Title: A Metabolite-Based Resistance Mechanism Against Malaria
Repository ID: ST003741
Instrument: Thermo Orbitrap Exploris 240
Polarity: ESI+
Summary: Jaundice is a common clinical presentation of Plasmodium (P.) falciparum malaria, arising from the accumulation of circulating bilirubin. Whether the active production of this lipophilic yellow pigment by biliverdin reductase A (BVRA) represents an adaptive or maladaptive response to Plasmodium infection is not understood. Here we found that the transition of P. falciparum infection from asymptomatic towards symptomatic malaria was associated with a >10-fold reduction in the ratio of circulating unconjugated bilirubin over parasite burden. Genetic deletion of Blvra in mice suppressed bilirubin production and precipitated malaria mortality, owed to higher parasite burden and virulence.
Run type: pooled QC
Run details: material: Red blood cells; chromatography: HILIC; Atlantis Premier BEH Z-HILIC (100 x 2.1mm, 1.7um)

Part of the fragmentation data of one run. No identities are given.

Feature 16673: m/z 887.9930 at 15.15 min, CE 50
110.0711 (999), 120.0809 (526), 106.2013 (329)

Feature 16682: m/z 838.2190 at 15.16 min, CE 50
110.0714 (999), 129.1022 (490), 817.7321 (408), 333.1470 (383), 315.6949 (344), 88.8754 (322), 417.3075 (320)

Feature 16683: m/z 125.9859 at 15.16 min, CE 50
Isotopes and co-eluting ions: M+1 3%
108.0444 (999), 84.9596 (603), 112.0396 (355), 107.8765 (333), 109.9778 (310)

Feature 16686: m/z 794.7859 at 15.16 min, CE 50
228.4268 (999), 206.5325 (692), 110.0705 (675), 136.8763 (645), 104.5591 (604), 226.2438 (570)

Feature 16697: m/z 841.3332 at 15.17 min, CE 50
654.3546 (999), 767.4401 (912), 553.3119 (509), 768.4454 (458), 637.3369 (387), 467.1883 (364), 655.3646 (339), 772.4261 (338), 749.4361 (321), 656.3663 (292), 813.4190 (261), 538.2223 (245), 466.2797 (242), 772.9279 (228), 773.4272 (206), 728.9065 (203), 620.8521 (202), 400.1603 (197), 445.2065 (193), 795.4294 (190), 484.2810 (184), 726.3856 (182), 554.2952 (180)

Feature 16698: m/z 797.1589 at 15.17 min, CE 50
767.4387 (999), 654.3553 (959), 768.4515 (382), 467.1895 (355), 655.3655 (354), 772.4269 (328), 656.3724 (321), 693.3765 (310), 671.6202 (304), 637.3215 (298), 417.2127 (288), 400.1630 (284), 607.3676 (268), 795.5783 (266), 538.2285 (266), 553.3087 (244), 700.4026 (232), 728.9054 (230), 554.2823 (205), 559.2969 (205), 714.3480 (204), 425.2078 (199), 506.2350 (197), 477.2550 (186), 521.2862 (167), 497.2120 (162), 466.2764 (155)

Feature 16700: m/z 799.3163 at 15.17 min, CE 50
654.3663 (999), 767.4419 (662)

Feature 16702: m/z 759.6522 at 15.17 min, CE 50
753.1001 (999), 553.3217 (856)

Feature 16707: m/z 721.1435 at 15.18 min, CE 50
433.6177 (999), 454.7254 (897)

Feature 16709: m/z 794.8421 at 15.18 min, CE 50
110.0713 (999), 228.4235 (733), 124.6422 (492), 83.7207 (463), 136.4045 (434)

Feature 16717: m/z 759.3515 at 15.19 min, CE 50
476.5741 (999), 562.4979 (949)

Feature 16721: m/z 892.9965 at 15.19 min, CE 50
654.3560 (999), 767.4479 (728)

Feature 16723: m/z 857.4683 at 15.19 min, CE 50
839.6272 (999), 820.2061 (984), 522.9578 (945), 734.4158 (941), 750.6613 (889), 622.5834 (870), 786.4149 (867), 836.3303 (838), 822.0619 (809), 590.3494 (803)

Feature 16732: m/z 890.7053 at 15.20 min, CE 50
767.4401 (999), 654.3557 (950), 553.3107 (490), 768.4465 (460), 820.4817 (456), 866.5015 (403), 772.4247 (366), 749.4382 (363), 655.3586 (320), 524.2466 (295), 467.1853 (285), 538.2216 (285), 637.3340 (268), 400.1615 (265), 554.2958 (229), 773.4282 (224), 839.4403 (221), 750.4301 (213), 867.5082 (206), 652.3503 (205), 466.2772 (205), 813.4218 (203), 772.9343 (201), 405.2270 (197), 851.4637 (192), 807.4366 (180)

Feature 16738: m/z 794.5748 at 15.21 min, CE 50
555.5914 (999)

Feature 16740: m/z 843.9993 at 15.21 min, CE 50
767.4380 (999), 841.4589 (854), 553.3149 (773), 531.4162 (697), 648.5893 (672)

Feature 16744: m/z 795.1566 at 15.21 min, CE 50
108.7780 (999), 86.3406 (894), 197.7022 (861), 696.0759 (824), 129.6070 (823), 293.4460 (821), 123.0281 (807), 176.7186 (786), 534.8625 (769)

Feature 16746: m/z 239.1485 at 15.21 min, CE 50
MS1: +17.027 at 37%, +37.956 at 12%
89.0597 (999)

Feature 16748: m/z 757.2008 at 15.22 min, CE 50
654.3630 (999), 655.3623 (618), 553.3087 (508), 467.1873 (489)

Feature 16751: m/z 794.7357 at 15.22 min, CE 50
1217.8466 (999), 1899.8204 (908)

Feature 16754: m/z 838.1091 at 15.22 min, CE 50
110.0711 (999), 662.0675 (433), 98.1084 (419), 193.0459 (402), 827.3344 (396), 97.9382 (345), 102.0202 (342)

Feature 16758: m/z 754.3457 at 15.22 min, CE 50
358.7679 (999), 678.3683 (914), 541.6682 (888), 283.8350 (846)

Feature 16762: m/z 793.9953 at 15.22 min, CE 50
110.0712 (999), 579.9832 (746), 703.3201 (702), 309.3599 (693), 84.0802 (639)

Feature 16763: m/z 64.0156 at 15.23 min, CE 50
52.9691 (999), 47.1140 (904)

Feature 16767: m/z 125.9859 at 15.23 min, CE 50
108.0445 (999), 84.9597 (666), 40.2408 (514), 106.7979 (488), 83.7345 (404)

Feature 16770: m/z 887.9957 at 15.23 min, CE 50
110.0708 (999), 120.0806 (418), 129.1029 (320), 309.3137 (163)

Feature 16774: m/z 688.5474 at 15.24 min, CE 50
506.5284 (999), 404.0426 (877)

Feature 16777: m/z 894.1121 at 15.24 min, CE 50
654.3609 (999), 767.4540 (922), 432.5607 (687)

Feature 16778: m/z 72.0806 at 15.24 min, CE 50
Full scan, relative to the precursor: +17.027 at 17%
72.0806 (999), 55.0542 (299)

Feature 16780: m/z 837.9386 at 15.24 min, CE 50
110.0711 (999), 739.7390 (332), 88.0993 (322), 212.8080 (312), 416.8976 (299)
